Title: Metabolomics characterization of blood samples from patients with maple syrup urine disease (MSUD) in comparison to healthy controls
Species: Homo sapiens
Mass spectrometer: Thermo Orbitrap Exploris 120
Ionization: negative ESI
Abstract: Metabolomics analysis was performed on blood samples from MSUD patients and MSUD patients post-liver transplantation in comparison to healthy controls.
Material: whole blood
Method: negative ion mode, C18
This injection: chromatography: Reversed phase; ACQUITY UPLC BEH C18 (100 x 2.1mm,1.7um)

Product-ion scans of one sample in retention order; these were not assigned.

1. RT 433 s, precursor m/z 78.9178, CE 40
top [>60%]: 78.918 | low [<5%]: 78.939

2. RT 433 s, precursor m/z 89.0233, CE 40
top [>60%]: 89.023 | low [<5%]: 50.275 / 86.806

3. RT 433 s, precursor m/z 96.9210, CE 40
top [>60%]: 96.921 | mid [5-25%]: 78.958 | low [<5%]: 85.532 / 87.456

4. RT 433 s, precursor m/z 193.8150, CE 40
top [>60%]: 160.841 | mid [5-25%]: 158.846 | low [<5%]: 160.864 / 193.815

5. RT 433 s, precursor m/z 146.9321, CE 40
top [>60%]: 61.987

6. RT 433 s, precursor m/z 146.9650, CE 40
top [>60%]: 61.987

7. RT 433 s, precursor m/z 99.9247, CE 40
top [>60%]: 99.925 | low [<5%]: 83.930

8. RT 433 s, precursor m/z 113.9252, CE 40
top [>60%]: 99.925 | high [25-60%]: 113.925 | mid [5-25%]: 97.930

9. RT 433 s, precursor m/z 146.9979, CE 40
top [>60%]: 61.987

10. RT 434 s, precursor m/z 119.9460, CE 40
top [>60%]: 61.987 | low [<5%]: 119.946

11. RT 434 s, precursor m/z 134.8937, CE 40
top [>60%]: 134.894 | low [<5%]: 61.987 / 99.925

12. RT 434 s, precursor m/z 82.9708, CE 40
top [>60%]: 82.953 | high [25-60%]: 83.024

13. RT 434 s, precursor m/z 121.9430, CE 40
top [>60%]: 61.987 | low [<5%]: 63.992 / 121.943

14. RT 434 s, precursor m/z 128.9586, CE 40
top [>60%]: 61.987 | mid [5-25%]: 113.926 | low [<5%]: 98.939 / 113.755

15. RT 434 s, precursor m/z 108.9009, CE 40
top [>60%]: 108.901 | mid [5-25%]: 107.438

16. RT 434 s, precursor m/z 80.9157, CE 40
top [>60%]: 80.916

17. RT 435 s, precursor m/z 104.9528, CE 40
top [>60%]: 56.789 / 98.787

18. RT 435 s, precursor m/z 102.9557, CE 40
top [>60%]: 61.987 / 74.961

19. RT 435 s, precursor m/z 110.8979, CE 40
top [>60%]: 110.898 | high [25-60%]: 68.995 | mid [5-25%]: 88.398

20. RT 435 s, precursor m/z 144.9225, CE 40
top [>60%]: 61.987

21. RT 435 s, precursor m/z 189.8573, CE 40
top [>60%]: 143.864 | mid [5-25%]: 61.987 / 145.861 / 161.875 / 189.858 | low [<5%]: 115.920 / 132.922 / 144.866

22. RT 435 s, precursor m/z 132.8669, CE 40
top [>60%]: 115.920 | high [25-60%]: 132.867 | mid [5-25%]: 99.925 / 100.933 / 116.920 | low [<5%]: 97.930 / 101.932

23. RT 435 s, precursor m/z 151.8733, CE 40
top [>60%]: 94.924 / 151.873 | high [25-60%]: 92.927 | mid [5-25%]: 78.918 / 118.899 / 120.896 | low [<5%]: 78.958

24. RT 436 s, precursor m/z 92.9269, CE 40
top [>60%]: 92.927

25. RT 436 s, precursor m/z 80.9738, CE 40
top [>60%]: 80.916 | low [<5%]: 80.939

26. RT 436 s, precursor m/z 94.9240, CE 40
top [>60%]: 94.924 | low [<5%]: 63.921 / 78.958 / 79.957

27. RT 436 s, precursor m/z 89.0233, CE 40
top [>60%]: 89.023

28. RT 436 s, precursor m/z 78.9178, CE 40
top [>60%]: 78.918

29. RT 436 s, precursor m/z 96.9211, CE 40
top [>60%]: 96.921 | mid [5-25%]: 78.958

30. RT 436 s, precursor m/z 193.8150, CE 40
top [>60%]: 160.841 | mid [5-25%]: 158.846 | low [<5%]: 193.815
